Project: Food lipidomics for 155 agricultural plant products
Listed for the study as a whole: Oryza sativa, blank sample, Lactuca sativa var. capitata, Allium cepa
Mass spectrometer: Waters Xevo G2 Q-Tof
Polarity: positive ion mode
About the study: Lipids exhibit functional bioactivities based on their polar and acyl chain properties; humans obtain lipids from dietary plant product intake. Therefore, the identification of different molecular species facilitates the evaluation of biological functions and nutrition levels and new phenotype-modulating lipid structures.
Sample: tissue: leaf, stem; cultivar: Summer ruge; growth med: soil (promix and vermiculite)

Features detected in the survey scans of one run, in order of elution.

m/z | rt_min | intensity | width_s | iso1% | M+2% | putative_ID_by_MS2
743.485 | 3.55 | 7.6e4 | 10 | - | - |
761.516 | 3.55 | 6.5e4 | 12 | - | - |
445.366 | 3.55 | 7.7e3 | 11 | - | - |
850.551 | 3.55 | 5.1e3 | 6 | - | - |
832.564 | 3.55 | 1.9e3 | 9 | - | - |
778.436 | 3.59 | 5.0e3 | 8 | - | - |
876.563 | 3.59 | 3.8e3 | 9 | - | - |
778.536 | 3.62 | 5.3e5 | 8 | 48 | - | C44H76NO8P [M+H]+
1523.032 | 3.62 | 1.2e4 | 8 | - | - |
415.355 | 3.62 | 5.3e3 | 8 | - | - |
1525.038 | 3.62 | 4.9e3 | 10 | 37 | - |
791.551 | 3.62 | 2.8e3 | 22 | - | - |
1508.021 | 3.62 | 2.4e3 | 12 | - | - |
726.505 | 3.65 | 1.1e5 | 6 | 48 | 28 | C40H73NO8P+
732.560 | 3.65 | 9.9e4 | 6 | - | - | C40H77NO10 [M+H]+
709.478 | 3.65 | 2.1e4 | 6 | 42 | - |
1487.017 | 3.65 | 1.6e4 | 6 | 85 | 45 |
766.542 | 3.65 | 1.3e4 | 19 | - | - |
1434.982 | 3.65 | 7.1e3 | 6 | 92 | - |
788.543 | 3.65 | 3.7e3 | 8 | - | - |
730.526 | 3.65 | 2.7e3 | 8 | - | - |
547.472 | 3.65 | 2.3e3 | 10 | - | - |
956.631 | 3.69 | 8.3e4 | 7 | - | - |
754.537 | 3.69 | 6.4e4 | 7 | 50 | - |
431.351 | 3.69 | 6.2e4 | 11 | - | - |
852.558 | 3.69 | 5.9e4 | 11 | 47 | - |
551.423 | 3.69 | 5.6e4 | 9 | - | - |
835.532 | 3.69 | 5.5e4 | 9 | - | - |
597.486 | 3.69 | 2.3e4 | 9 | 40 | 22 |
837.549 | 3.69 | 1.9e4 | 11 | 28 | 7 |
958.631 | 3.69 | 1.7e4 | 17 | - | - |
1463.009 | 3.69 | 3.2e3 | 11 | 119 | - |
777.518 | 3.69 | 2.6e3 | 15 | - | - |
790.530 | 3.69 | 1.7e3 | 12 | - | - |
790.562 | 3.69 | 1.7e3 | 13 | - | - |
762.525 | 3.72 | 6.8e4 | 11 | 47 | - | PG 34:3, C40H73O10P [M+NH4]+
573.486 | 3.72 | 4.9e4 | 17 | 42 | - |
700.490 | 3.72 | 2.3e4 | 7 | 44 | - |
746.503 | 3.72 | 1.8e4 | 11 | - | - |
792.560 | 3.76 | 2.4e6 | 7 | 49 | 14 |
